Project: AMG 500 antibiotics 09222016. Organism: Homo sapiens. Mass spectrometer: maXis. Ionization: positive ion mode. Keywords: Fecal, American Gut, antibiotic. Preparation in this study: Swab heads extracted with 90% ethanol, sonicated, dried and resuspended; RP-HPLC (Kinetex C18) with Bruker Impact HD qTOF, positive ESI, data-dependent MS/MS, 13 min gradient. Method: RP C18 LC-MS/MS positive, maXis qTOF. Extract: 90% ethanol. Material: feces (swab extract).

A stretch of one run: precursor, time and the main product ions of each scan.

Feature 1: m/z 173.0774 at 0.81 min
<pre>
84.9582 <12>,
90.9029 <7>,
102.9707 <6>,
122.0165 <13>,
125.9686 <13>,
128.9839 <8>,
132.0044 <9>,
138.9902 <9>,
141.9560 <6>,
150.0126 <44>,
150.1936 <5>,
150.9689 <9>,
167.9527 <9>,
173.0774 <100>
</pre>

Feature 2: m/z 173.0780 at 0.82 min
<pre>
84.9605 <24>,
119.9558 <13>,
122.0072 <8>,
126.9725 <10>,
130.9644 <10>,
132.0032 <7>,
143.9772 <17>,
148.9774 <10>,
149.9392 <26>,
150.0126 <39>,
173.0768 <100>
</pre>

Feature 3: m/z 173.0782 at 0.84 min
<pre>
84.9595 <9>,
84.9835 <7>,
90.9016 <5>,
113.0340 <9>,
113.0973 <13>,
119.0918 <10>,
122.0170 <15>,
122.0437 <6>,
126.9206 <4>,
130.9077 <10>,
130.9646 <16>,
132.0037 <9>,
133.0217 <11>,
137.0816 <12>,
140.9477 <7>,
148.9747 <16>,
149.9416 <5>,
149.9625 <10>,
150.0169 <20>,
167.9516 <9>,
170.9656 <13>,
173.0763 <100>
</pre>

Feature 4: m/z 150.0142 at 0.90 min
<pre>
89.0507 <26>,
93.0334 <16>,
99.0039 <22>,
115.0020 <13>,
125.9619 <20>,
126.9719 <19>,
150.0119 <100>
</pre>

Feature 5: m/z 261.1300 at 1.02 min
<pre>
111.8902 <14>,
140.9512 <14>,
153.9644 <8>,
158.9866 <15>,
169.0030 <12>,
193.9250 <6>,
223.9472 <6>,
255.9210 <22>,
261.1279 <100>
</pre>

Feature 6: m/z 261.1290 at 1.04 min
<pre>
199.9661 <5>,
204.9448 <5>,
210.9716 <8>,
225.9883 <8>,
234.9201 <8>,
237.9487 <7>,
254.8814 <12>,
254.9584 <5>,
259.1038 <12>,
259.2399 <16>,
261.1313 <100>
</pre>

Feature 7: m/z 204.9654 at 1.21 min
<pre>
119.9532 <31>,
126.0443 <100>,
128.9495 <26>,
136.9822 <26>,
137.9631 <52>,
138.0623 <66>,
145.0131 <36>,
163.0331 <40>,
163.9417 <33>,
181.0356 <75>,
183.0767 <48>
</pre>

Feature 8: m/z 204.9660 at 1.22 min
<pre>
90.9461 <46>,
97.9673 <43>,
113.0549 <29>,
114.9680 <41>,
124.9905 <39>,
126.0417 <100>,
128.9498 <30>,
131.9355 <46>,
159.9538 <16>,
163.9383 <30>,
183.0732 <47>,
186.9607 <64>,
189.0343 <47>
</pre>

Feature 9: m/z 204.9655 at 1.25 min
<pre>
89.9305 <71>,
135.0531 <92>,
135.9442 <67>,
138.9767 <62>,
177.0441 <94>,
181.0227 <56>,
190.9590 <73>,
201.1200 <100>
</pre>

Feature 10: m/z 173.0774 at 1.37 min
<pre>
84.9618 <9>,
89.9368 <7>,
90.9005 <7>,
102.9705 <6>,
113.9354 <10>,
125.9853 <16>,
126.9973 <7>,
130.9674 <8>,
137.9621 <5>,
149.9429 <18>,
150.0147 <11>,
155.9745 <8>,
156.1012 <7>,
162.0050 <5>,
173.0787 <100>
</pre>

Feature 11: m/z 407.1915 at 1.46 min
<pre>
129.9700 <6>,
156.9967 <7>,
196.8571 <6>,
229.0520 <7>,
231.0591 <9>,
264.9191 <5>,
278.8633 <7>,
280.9753 <9>,
300.8972 <9>,
314.8696 <6>,
321.2098 <9>,
329.3409 <8>,
338.1944 <6>,
339.2206 <18>,
340.2095 <7>,
341.8156 <8>,
343.8691 <7>,
347.8250 <3>,
348.9677 <5>,
349.1828 <14>,
357.2292 <17>,
357.4109 <5>,
367.8123 <6>,
387.8195 <3>,
393.7276 <4>,
407.1873 <100>
</pre>

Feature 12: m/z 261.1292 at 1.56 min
<pre>
98.9887 <12>,
133.1016 <9>,
181.9204 <12>,
191.9584 <5>,
229.1407 <4>,
235.0988 <10>,
241.8814 <8>,
254.1215 <8>,
254.8475 <8>,
259.1128 <10>,
261.1294 <100>
</pre>

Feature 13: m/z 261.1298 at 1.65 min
<pre>
84.9531 <64>,
115.0091 <60>,
131.9719 <60>,
199.0287 <57>,
204.1473 <50>,
214.9324 <60>,
229.9565 <100>,
230.0171 <88>,
235.0087 <88>,
242.0588 <26>,
259.1135 <93>,
259.1430 <98>
</pre>

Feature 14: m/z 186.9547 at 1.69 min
<pre>
74.9511 <12>,
91.9553 <12>,
97.9696 <8>,
105.9350 <20>,
107.9483 <16>,
113.9629 <23>,
116.9644 <13>,
118.9406 <24>,
119.9761 <30>,
124.9642 <8>,
128.9520 <26>,
135.9380 <7>,
142.9668 <11>,
145.9256 <27>,
153.9568 <43>,
158.9669 <13>,
159.9622 <12>,
163.9394 <64>,
168.9541 <13>,
169.0370 <4>,
178.9611 <9>,
181.9504 <100>
</pre>

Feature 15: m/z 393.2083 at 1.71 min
<pre>
149.0229 <6>,
159.0106 <7>,
161.9937 <7>,
172.9914 <6>,
202.8940 <13>,
215.0501 <5>,
237.9749 <8>,
240.2192 <3>,
240.2841 <3>,
251.8508 <4>,
252.0719 <6>,
257.0845 <9>,
274.1161 <3>,
290.9936 <6>,
319.8591 <4>,
329.1928 <10>,
331.8452 <2>,
347.1555 <6>,
347.1902 <5>,
354.9111 <6>,
361.8007 <4>,
365.2000 <4>,
367.8451 <5>,
375.8428 <6>,
393.2125 <100>
</pre>

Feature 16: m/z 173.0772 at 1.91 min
<pre>
88.0138 <15>,
90.9009 <12>,
109.9579 <15>,
120.9799 <10>,
131.9313 <6>,
131.9477 <10>,
148.9747 <21>,
149.9340 <22>,
150.0199 <25>,
159.0827 <14>,
168.0023 <15>,
173.0771 <100>
</pre>

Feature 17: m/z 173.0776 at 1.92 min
<pre>
84.9573 <19>,
113.9658 <9>,
117.9444 <15>,
122.0184 <17>,
125.9612 <22>,
128.0456 <9>,
131.9983 <17>,
142.9687 <16>,
143.9979 <14>,
144.9647 <6>,
147.9480 <10>,
148.9714 <8>,
149.9344 <13>,
155.9762 <15>,
173.0753 <100>
</pre>

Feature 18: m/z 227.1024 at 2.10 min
<pre>
114.9730 <4>,
118.9415 <14>,
126.9670 <5>,
129.9889 <9>,
131.9743 <8>,
136.9518 <6>,
146.9581 <8>,
159.9702 <6>,
161.0628 <12>,
161.9576 <5>,
163.0270 <7>,
163.9409 <13>,
165.1626 <7>,
169.9898 <8>,
174.9772 <4>,
175.9980 <7>,
181.9513 <25>,
182.0975 <3>,
183.8839 <3>,
197.0943 <9>,
202.9733 <6>,
204.9628 <4>,
205.0935 <4>,
207.0519 <7>,
225.0602 <10>,
227.1031 <100>
</pre>

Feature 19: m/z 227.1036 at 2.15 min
<pre>
88.9680 <3>,
108.9558 <4>,
112.9532 <3>,
113.9630 <3>,
117.9508 <3>,
120.9709 <4>,
124.9565 <4>,
125.9594 <4>,
133.0206 <5>,
133.9288 <4>,
137.0098 <3>,
145.0144 <4>,
163.0305 <5>,
169.0367 <4>,
177.9748 <3>,
181.0398 <20>,
181.9498 <17>,
183.0728 <5>,
183.9925 <6>,
186.9516 <4>,
189.9532 <2>,
202.9644 <8>,
205.0900 <8>,
207.0471 <4>,
216.9983 <4>,
227.1035 <100>
</pre>

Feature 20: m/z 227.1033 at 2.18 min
<pre>
84.9612 <2>,
90.9751 <3>,
91.9560 <2>,
114.9721 <3>,
116.9747 <2>,
126.0404 <2>,
128.9493 <2>,
134.0401 <4>,
138.9931 <2>,
140.9432 <3>,
145.9533 <2>,
146.9570 <2>,
152.0558 <3>,
160.0514 <2>,
161.0631 <3>,
163.0013 <2>,
163.0284 <3>,
163.9395 <2>,
171.0370 <3>,
179.9537 <2>,
179.9794 <2>,
181.0387 <15>,
181.9463 <4>,
184.0754 <3>,
184.9673 <4>,
186.9548 <2>,
195.8766 <2>,
197.9438 <3>,
203.8819 <4>,
204.2108 <2>,
204.9666 <3>,
205.0888 <8>,
207.0500 <6>,
209.0219 <3>,
215.0692 <2>,
227.1038 <100>
</pre>

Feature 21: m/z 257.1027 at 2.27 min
<pre>
85.0631 <12>,
89.0597 <9>,
91.0601 <7>,
97.9967 <6>,
116.9641 <12>,
118.9757 <7>,
119.0195 <6>,
125.0286 <7>,
132.9597 <18>,
134.9710 <9>,
135.0334 <6>,
138.0324 <6>,
141.0341 <7>,
147.0365 <46>,
148.0343 <7>,
158.9709 <6>,
159.0016 <6>,
159.0421 <8>,
160.0471 <32>,
160.9881 <16>,
161.0505 <9>,
178.9977 <25>,
182.0574 <47>,
198.9414 <6>,
203.0222 <9>,
203.9370 <6>,
204.0720 <48>,
205.0151 <29>,
206.0157 <9>,
222.0167 <7>,
224.0251 <6>,
234.0912 <12>,
235.0874 <28>,
248.0329 <7>,
249.0374 <11>,
257.1017 <100>
</pre>

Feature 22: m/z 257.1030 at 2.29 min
<pre>
77.0075 <14>,
89.0582 <44>,
116.9641 <20>,
125.9609 <16>,
132.9589 <16>,
133.0369 <11>,
134.9737 <31>,
135.0315 <24>,
138.0316 <22>,
147.0358 <55>,
156.0440 <13>,
159.0466 <23>,
160.0450 <58>,
161.0471 <24>,
165.9891 <12>,
168.0573 <13>,
173.9966 <17>,
174.0700 <12>,
178.0021 <12>,
179.0009 <29>,
181.0422 <25>,
182.0549 <100>,
183.0890 <13>,
204.0741 <80>,
204.9144 <12>,
205.0162 <49>,
205.0771 <28>,
218.0984 <11>,
222.0151 <21>,
234.0973 <12>,
235.0881 <62>,
243.9396 <13>,
249.0406 <22>,
251.0777 <12>,
257.1034 <74>
</pre>

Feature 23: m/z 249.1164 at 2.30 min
<pre>
100.9887 <4>,
112.9679 <1>,
119.0030 <1>,
124.9925 <2>,
128.8943 <1>,
135.0491 <1>,
137.0107 <3>,
138.0114 <1>,
145.0164 <3>,
148.0546 <4>,
153.9545 <1>,
161.0090 <1>,
161.0631 <4>,
162.0184 <1>,
162.0659 <2>,
163.0284 <4>,
167.9080 <1>,
174.0694 <1>,
175.0290 <1>,
177.0511 <2>,
181.0379 <4>,
182.0699 <2>,
183.0753 <3>,
186.9489 <1>,
187.0238 <1>,
189.0409 <2>,
202.9644 <1>,
205.0565 <1>,
205.0885 <5>,
207.0533 <6>,
208.0542 <1>,
222.0236 <2>,
225.0639 <1>,
227.1014 <4>,
233.0659 <4>,
249.1163 <100>
</pre>

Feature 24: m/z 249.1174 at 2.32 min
<pre>
99.0427 <7>,
107.0486 <4>,
119.0003 <4>,
119.0313 <7>,
125.0309 <9>,
145.0125 <3>,
151.0279 <5>,
161.0104 <12>,
161.0629 <15>,
163.0273 <22>,
163.2048 <7>,
170.0683 <7>,
181.0363 <9>,
183.0393 <7>,
183.0751 <18>,
189.0429 <2>,
195.0551 <5>,
202.9982 <8>,
203.9381 <3>,
205.0226 <10>,
205.0886 <6>,
206.0311 <7>,
207.0545 <38>,
208.0597 <3>,
225.0604 <16>,
233.0744 <7>,
240.0929 <9>,
249.1148 <100>
</pre>

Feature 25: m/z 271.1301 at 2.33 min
<pre>
89.0592 <1>,
118.9930 <1>,
128.0622 <1>,
137.0175 <1>,
138.0414 <1>,
139.0533 <5>,
142.9889 <1>,
145.0154 <2>,
147.0236 <1>,
148.0559 <2>,
150.9906 <1>,
159.0234 <1>,
161.0651 <4>,
163.0262 <6>,
164.9983 <1>,
174.0697 <2>,
181.0383 <6>,
182.0419 <1>,
182.0708 <1>,
183.0763 <3>,
189.0442 <2>,
189.1462 <1>,
196.0860 <1>,
207.0555 <5>,
208.0554 <1>,
218.1001 <2>,
219.0512 <1>,
220.0822 <1>,
227.1003 <1>,
231.0616 <1>,
233.0655 <3>,
249.0682 <1>,
249.1142 <3>,
251.0783 <14>,
252.0836 <2>,
271.1300 <100>
</pre>

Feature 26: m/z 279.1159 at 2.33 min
<pre>
89.0589 <71>,
111.0202 <21>,
116.9640 <39>,
132.9611 <17>,
134.9748 <53>,
139.0343 <35>,
142.9556 <19>,
147.0374 <100>,
147.0978 <21>,
156.0448 <22>,
160.0430 <46>,
161.0420 <17>,
179.0012 <78>,
181.0612 <25>,
182.0581 <80>,
183.0606 <31>,
186.9335 <19>,
203.0007 <20>,
203.0256 <31>,
203.0790 <24>,
204.0706 <47>,
205.0145 <77>,
207.0129 <24>,
221.0089 <19>,
225.0894 <21>,
231.0329 <22>,
233.9258 <17>,
235.0916 <53>,
236.0946 <28>,
248.0395 <22>,
249.0365 <37>,
250.0422 <20>,
257.0966 <57>,
263.0571 <21>,
277.2686 <20>,
279.1198 <57>
</pre>

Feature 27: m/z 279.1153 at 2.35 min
<pre>
88.0185 <10>,
89.0572 <17>,
100.9889 <8>,
112.9917 <10>,
129.9723 <11>,
134.9717 <20>,
137.0336 <9>,
138.0238 <9>,
138.0356 <9>,
140.0445 <11>,
143.0345 <8>,
144.0821 <9>,
146.9742 <9>,
147.0383 <27>,
158.9767 <17>,
160.0423 <17>,
169.9349 <16>,
178.9979 <12>,
181.0547 <15>,
182.0547 <23>,
189.0609 <8>,
203.0724 <18>,
204.0757 <49>,
205.0157 <30>,
213.9197 <20>,
222.0145 <19>,
224.0304 <10>,
227.1027 <11>,
231.9344 <15>,
233.1273 <11>,
234.0910 <9>,
235.0835 <9>,
248.0351 <17>,
249.0368 <19>,
249.1145 <12>,
279.1142 <100>
</pre>

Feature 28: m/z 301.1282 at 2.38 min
<pre>
89.0581 <36>,
116.9595 <35>,
132.9571 <31>,
133.0211 <14>,
134.9714 <28>,
142.9520 <12>,
146.0400 <13>,
147.0370 <80>,
160.0435 <41>,
160.9864 <15>,
161.0576 <14>,
162.0396 <12>,
176.9817 <21>,
177.0029 <14>,
177.9885 <16>,
178.9974 <61>,
182.0590 <100>,
183.0643 <19>,
192.0055 <16>,
202.9958 <11>,
203.0185 <12>,
203.0727 <12>,
204.0727 <44>,
205.0134 <91>,
221.9894 <12>,
222.0172 <38>,
223.0247 <32>,
234.1044 <12>,
235.0849 <17>,
249.0410 <54>,
275.0606 <14>,
279.1214 <26>,
292.0653 <13>,
293.0689 <17>,
295.0718 <13>,
301.1265 <20>
</pre>

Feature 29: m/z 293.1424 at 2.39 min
<pre>
83.0834 <2>,
100.9891 <3>,
115.9633 <4>,
124.9788 <1>,
131.9690 <2>,
137.0103 <3>,
138.0560 <2>,
139.0507 <2>,
147.0732 <4>,
161.0683 <7>,
163.0238 <6>,
181.0333 <6>,
189.0444 <6>,
189.0945 <2>,
191.0549 <2>,
196.0884 <5>,
205.0358 <2>,
205.0915 <3>,
207.0479 <14>,
214.9247 <2>,
220.0669 <2>,
225.0641 <4>,
227.0640 <2>,
227.1004 <6>,
233.0713 <8>,
240.1077 <2>,
240.8516 <2>,
245.9688 <2>,
251.0818 <13>,
262.1164 <3>,
268.8709 <2>,
271.1298 <3>,
277.0951 <4>,
291.0654 <3>,
291.1230 <2>,
293.1420 <100>
</pre>

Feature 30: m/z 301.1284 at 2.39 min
<pre>
89.0547 <20>,
90.9458 <19>,
126.0406 <17>,
130.0269 <20>,
132.0282 <20>,
138.0281 <21>,
139.0415 <24>,
147.0393 <86>,
148.0390 <23>,
148.9659 <19>,
152.0590 <19>,
159.0487 <42>,
160.0466 <52>,
161.0661 <38>,
178.9984 <62>,
182.0594 <100>,
183.0627 <21>,
202.0028 <22>,
203.0731 <29>,
203.8939 <19>,
204.0730 <65>,
205.0096 <35>,
205.0757 <38>,
222.0179 <80>,
223.0235 <36>,
226.0816 <41>,
234.0869 <18>,
235.0887 <42>,
249.0439 <21>,
255.1430 <18>,
257.0985 <29>,
258.2488 <25>,
263.0552 <30>,
275.0617 <20>,
293.0651 <20>,
301.1261 <92>
</pre>

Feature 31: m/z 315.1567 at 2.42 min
<pre>
87.0417 <4>,
89.0580 <11>,
100.9890 <3>,
102.0679 <2>,
118.9981 <3>,
133.0860 <7>,
134.0726 <2>,
139.0514 <3>,
145.0120 <2>,
151.0059 <2>,
155.1004 <4>,
161.0611 <4>,
163.0249 <8>,
175.0981 <2>,
177.1086 <2>,
179.0183 <2>,
181.0361 <4>,
183.0780 <5>,
189.0452 <4>,
205.0422 <2>,
207.0532 <9>,
217.1007 <2>,
218.1028 <2>,
220.9068 <2>,
225.0653 <5>,
227.0582 <3>,
233.0692 <7>,
249.1163 <3>,
251.0785 <25>,
252.0813 <3>,
277.0926 <17>,
278.8188 <2>,
293.1383 <6>,
295.0984 <2>,
297.1318 <3>,
315.1559 <100>
</pre>

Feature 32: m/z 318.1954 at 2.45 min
<pre>
80.0542 <48>,
87.0424 <10>,
89.0588 <100>,
90.0630 <8>,
91.0737 <4>,
102.0663 <34>,
111.0714 <6>,
117.0920 <4>,
124.0796 <30>,
133.0840 <99>,
134.0913 <11>,
155.0997 <11>,
156.1013 <3>,
164.1035 <8>,
177.1103 <24>,
178.1146 <5>,
221.1420 <4>,
281.1009 <4>,
283.1722 <5>
</pre>

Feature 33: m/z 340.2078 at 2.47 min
<pre>
80.0537 <18>,
87.0423 <7>,
89.0591 <100>,
102.0661 <15>,
107.0682 <4>,
111.0725 <9>,
124.0791 <26>,
131.0711 <5>,
133.0852 <64>,
134.0881 <9>,
146.0938 <7>,
155.1007 <9>,
177.1116 <26>,
338.1781 <5>
</pre>

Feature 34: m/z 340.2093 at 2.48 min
<pre>
80.0546 <33>,
87.0419 <8>,
89.0588 <100>,
90.0616 <12>,
102.0670 <40>,
107.0687 <4>,
111.0726 <8>,
124.0799 <17>,
131.0714 <7>,
133.0851 <72>,
142.0917 <3>,
146.0931 <3>,
155.0954 <7>,
177.1114 <20>,
221.1425 <4>
</pre>

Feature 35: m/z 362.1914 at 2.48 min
<pre>
80.0539 <5>,
87.0433 <3>,
89.0583 <29>,
90.0620 <3>,
102.0669 <8>,
107.0703 <1>,
111.0723 <4>,
124.0796 <7>,
131.0692 <2>,
133.0851 <30>,
134.0862 <2>,
142.0895 <1>,
146.0930 <1>,
155.0971 <4>,
166.0907 <3>,
168.1050 <1>,
175.1026 <2>,
177.1121 <8>,
190.1175 <1>,
195.1219 <1>,
221.1329 <1>,
223.1480 <1>,
251.0788 <1>,
278.0938 <1>,
304.1150 <1>,
359.6844 <6>,
360.1802 <3>,
360.6735 <1>,
362.1908 <100>
</pre>

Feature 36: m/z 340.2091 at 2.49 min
<pre>
80.0522 <8>,
87.0422 <16>,
89.0594 <100>,
90.0612 <18>,
102.0670 <23>,
103.0699 <4>,
107.0650 <6>,
111.0724 <5>,
124.0792 <19>,
133.0848 <66>,
142.0925 <3>,
146.0921 <9>,
151.0965 <7>,
155.0993 <9>,
155.8653 <3>,
164.1016 <7>,
168.1043 <4>,
171.0646 <5>,
177.1129 <25>,
184.0582 <4>,
195.0985 <4>,
196.0230 <6>,
242.0836 <5>,
283.0711 <3>,
292.1210 <3>,
302.0362 <4>,
303.0392 <5>,
306.3640 <4>,
338.1750 <4>
</pre>

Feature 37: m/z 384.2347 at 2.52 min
<pre>
80.0538 <6>,
87.0409 <11>,
89.0584 <100>,
102.0662 <24>,
111.0731 <7>,
124.0785 <10>,
131.0679 <6>,
133.0834 <56>,
134.0911 <4>,
142.0876 <3>,
146.0835 <5>,
155.0986 <8>,
166.0907 <5>,
175.0928 <4>,
177.1096 <21>,
178.1169 <4>,
188.1022 <9>,
199.1265 <4>,
221.1353 <8>,
283.1689 <4>,
368.2522 <4>,
374.2174 <3>,
381.6917 <11>,
382.1985 <11>
</pre>

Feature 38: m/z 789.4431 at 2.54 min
<pre>
77.0388 <2>,
78.0442 <1>,
86.0930 <1>,
96.0779 <1>,
133.0898 <2>,
173.0821 <2>,
210.1028 <1>,
219.1253 <1>,
221.1393 <2>,
224.1440 <1>,
249.0461 <1>,
329.0184 <1>,
335.0479 <1>,
375.2002 <1>,
388.1058 <2>,
419.2400 <1>,
421.0846 <1>,
436.1906 <1>,
453.2067 <2>,
486.2945 <1>,
494.9414 <1>,
530.9761 <1>,
560.1839 <1>,
596.9271 <2>,
609.9572 <2>,
611.1686 <1>,
626.3336 <1>,
662.6544 <1>,
731.6707 <1>,
739.2129 <1>,
768.4802 <2>,
785.4194 <2>,
785.4890 <3>,
786.4953 <1>,
787.0441 <2>,
789.4478 <100>
</pre>

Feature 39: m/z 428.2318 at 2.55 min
<pre>
80.0548 <7>,
87.0441 <7>,
89.0585 <38>,
90.0628 <3>,
91.0526 <1>,
102.0668 <10>,
124.0823 <1>,
126.0669 <2>,
133.0845 <28>,
144.0747 <4>,
146.0955 <14>,
155.0947 <4>,
161.0607 <2>,
163.0301 <3>,
166.0886 <5>,
168.1037 <3>,
177.1095 <10>,
188.1019 <3>,
199.1211 <1>,
210.1227 <2>,
221.1404 <2>,
254.1415 <1>,
277.1040 <3>,
283.1731 <3>,
327.2085 <2>,
351.1537 <2>,
358.1571 <2>,
384.2023 <1>,
386.8399 <2>,
409.1756 <2>,
425.7294 <5>,
426.2127 <2>,
428.2315 <100>
</pre>

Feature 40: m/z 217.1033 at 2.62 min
<pre>
124.9642 <6>,
151.9346 <7>,
164.9958 <6>,
169.9478 <7>,
177.0488 <10>,
192.9647 <5>,
200.1918 <6>,
217.1030 <100>
</pre>
